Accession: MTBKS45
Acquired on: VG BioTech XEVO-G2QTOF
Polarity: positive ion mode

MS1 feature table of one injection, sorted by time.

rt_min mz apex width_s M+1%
11.00 446.122 3.6e2 2 -
11.01 812.517 8.4e2 3 -
11.01 380.337 6.9e2 2 -
11.01 465.375 5.7e2 2 -
11.01 130.160 5.3e2 2 -
11.01 631.400 4.2e2 3 -
11.01 429.092 4.2e2 1 -
11.01 221.153 3.5e2 1 -
11.01 190.959 7.0e2 2 -
11.01 702.542 4.2e2 1 -
11.01 183.153 4.1e2 1 -
11.01 371.103 3.6e2 1 -
11.01 297.087 3.4e2 1 -
11.01 445.119 8.2e2 1 -
11.01 85.077 7.8e2 4 -
11.01 407.251 4.8e2 1 -
11.01 139.124 8.7e2 4 -
11.01 151.097 7.1e2 3 -
11.01 198.187 4.3e2 1 -
11.01 103.132 3.8e2 1 -
11.01 195.122 5.3e2 2 -
11.01 89.061 5.1e2 1 -
11.01 275.260 5.1e2 1 -
11.01 200.202 4.5e2 1 -
11.01 179.065 3.7e2 2 -
11.02 382.316 5.9e2 4 -
11.02 391.280 3.5e2 2 -
11.02 281.251 3.4e2 1 -
11.02 157.134 7.1e2 1 -
11.02 378.329 6.0e2 1 -
11.02 439.384 5.3e2 1 -
11.02 639.286 3.9e2 3 -
11.02 554.462 6.9e2 3 34
11.02 199.181 5.6e2 2 -
11.02 378.334 4.9e2 1 -
11.02 133.083 4.8e2 1 -
11.03 174.129 7.1e2 2 -
11.03 142.098 4.0e2 1 -
11.03 188.959 7.2e2 1 -
11.03 812.504 4.3e2 1 -
11.03 267.173 3.8e2 1 -
11.03 382.318 5.2e2 1 -
11.03 251.187 5.1e2 2 -
11.03 191.180 3.6e2 1 -
11.03 598.495 6.2e2 1 43
11.03 601.423 5.4e2 1 -
11.03 571.465 5.2e2 3 33
11.03 397.237 5.1e2 1 -
11.03 645.394 4.0e2 0 -
11.04 407.258 8.1e2 2 -
11.04 702.535 4.7e2 3 -
11.04 124.088 3.4e2 4 -
11.04 352.323 8.5e2 2 -
11.04 658.512 6.9e2 1 -
11.04 631.408 5.4e2 1 -
11.04 237.146 4.3e2 1 -
11.04 299.197 5.0e2 1 38
11.04 249.151 4.8e2 1 -
11.04 279.232 3.6e2 1 -
11.04 291.192 3.5e2 1 -
11.04 85.079 3.4e2 0 -
11.04 341.213 6.1e2 1 -
11.04 436.292 5.8e2 1 -
11.04 197.119 6.0e2 2 -
11.04 639.291 3.4e2 1 -
11.05 527.428 6.5e2 1 -
11.05 289.182 5.5e2 3 -
11.05 643.403 5.3e2 2 62
11.05 452.387 5.2e2 1 -
11.05 912.599 4.6e2 1 -
11.05 613.391 3.7e2 2 -
11.05 408.262 3.5e2 2 37
11.05 338.334 4.2e2 1 -
11.05 663.403 4.1e2 1 -
11.05 299.202 6.9e2 1 -
11.05 251.186 6.7e2 7 -
11.05 182.191 4.2e2 5 -
11.05 647.400 4.2e2 2 -
11.05 555.458 4.1e2 1 -
11.05 436.298 3.7e2 1 -
11.05 645.415 8.0e2 1 48
11.05 598.488 6.3e2 1 -
11.05 509.404 5.7e2 1 -
11.05 383.260 3.8e2 1 -
11.05 655.465 3.6e2 0 -
11.05 200.204 3.6e2 0 -
11.05 598.402 6.2e2 1 -
11.05 316.203 5.4e2 1 -
11.05 280.262 3.8e2 1 -
11.06 581.413 6.7e2 1 -
11.06 598.383 4.3e2 1 -
11.06 587.416 7.7e2 1 52
11.06 317.213 7.3e2 2 -
11.06 645.405 5.4e2 1 61
11.06 395.261 3.6e2 2 -
11.06 408.372 4.3e2 2 -
11.06 289.186 4.1e2 1 -
11.06 408.268 3.8e2 1 -
11.06 125.059 3.5e2 1 -
11.06 571.458 3.5e2 1 -
11.06 527.437 8.1e2 2 -
11.06 598.498 4.0e2 2 -
11.06 103.133 3.9e2 1 -
11.06 341.215 6.8e2 1 -
11.06 378.334 5.4e2 3 -
11.06 237.150 4.2e2 1 -
11.06 884.566 3.4e2 1 -
11.07 880.576 7.2e2 1 -
11.07 354.286 6.6e2 5 -
11.07 394.354 5.3e2 3 -
11.07 333.303 8.6e2 2 18
11.07 633.411 5.4e2 1 -
11.07 866.566 4.9e2 1 -
11.07 582.423 3.7e2 1 -
11.07 879.561 7.8e2 1 70
11.07 822.547 3.6e2 2 -
11.07 511.443 8.2e2 4 17
11.07 467.417 7.8e2 3 -
11.07 423.393 4.8e2 1 -
11.07 653.260 4.7e2 1 -
11.07 658.518 4.3e2 1 46
11.07 841.563 4.3e2 1 -
11.07 427.250 3.6e2 1 -
11.08 840.546 6.6e2 2 44
11.08 452.389 6.0e2 1 -
11.08 702.543 4.6e2 1 -
11.08 397.235 4.5e2 2 -
11.08 315.199 8.8e2 1 -
11.08 382.249 7.1e2 3 -
11.08 581.415 7.1e2 1 -
11.08 378.360 5.6e2 2 -
11.08 151.098 4.2e2 3 -
11.08 279.098 8.2e2 1 -
11.08 658.506 6.6e2 2 -
11.08 617.446 3.5e2 1 -
11.08 483.404 5.9e2 1 -
11.09 406.298 6.2e2 1 21
11.09 341.211 6.0e2 2 -
11.09 483.410 5.7e2 1 -
11.09 465.384 4.5e2 1 -
11.09 279.096 7.0e2 1 -
11.09 658.518 5.8e2 1 -
11.10 378.330 4.8e2 1 -
11.10 237.150 3.5e2 0 -
11.10 361.241 8.1e2 2 -
11.10 315.195 6.3e2 4 -
11.10 251.183 5.9e2 1 -
11.10 637.272 3.9e2 2 -
11.10 182.191 6.3e2 3 -
11.10 407.263 4.3e2 1 -
11.10 382.246 4.1e2 2 -
11.10 408.365 3.7e2 2 -
11.10 174.129 5.6e2 3 -
11.10 617.414 4.1e2 2 -
11.10 142.096 3.5e2 1 -
11.11 378.357 4.3e2 1 -
11.11 555.463 4.7e2 1 -
11.12 555.468 3.8e2 1 -
11.12 601.427 3.5e2 0 -
11.12 452.399 5.8e2 1 -
11.12 423.392 4.1e2 1 -
11.12 822.537 3.5e2 1 -
11.12 408.371 3.4e2 1 -
11.12 139.122 5.8e2 1 -
11.13 639.281 5.9e2 3 -
11.13 511.442 5.0e2 1 -
11.13 617.421 4.5e2 2 -
11.13 527.430 4.2e2 1 -
11.13 570.467 6.6e2 1 -
11.13 423.386 5.9e2 2 -
11.13 583.410 3.5e2 1 -
11.13 796.519 6.1e2 2 43
11.13 465.381 6.0e2 1 -
11.13 333.302 6.0e2 1 -
11.13 299.200 3.6e2 2 -
11.14 378.358 5.9e2 1 -
11.14 315.199 4.8e2 4 -
11.14 408.369 4.2e2 1 -
11.14 382.318 4.2e2 4 41
11.14 195.124 3.5e2 2 -
11.14 378.332 4.7e2 1 -
11.14 621.274 4.2e2 3 57
11.14 187.126 3.7e2 3 -
11.15 526.413 3.5e2 1 -
11.15 880.574 4.0e2 1 -
11.15 621.281 4.2e2 1 -
11.15 601.423 3.7e2 1 -
11.15 174.128 5.6e2 1 -
11.16 796.496 5.0e2 1 -
11.16 779.502 3.8e2 1 -
11.16 778.510 7.4e2 2 -
11.16 781.497 3.7e2 1 -
11.16 796.525 7.3e2 1 -
11.16 863.557 5.5e2 1 -
11.16 717.417 5.1e2 1 33
11.16 783.470 4.1e2 1 -
11.16 825.551 3.7e2 2 -
11.16 824.573 3.5e2 1 -
11.16 863.576 5.7e2 2 -
11.16 822.502 4.1e2 2 -
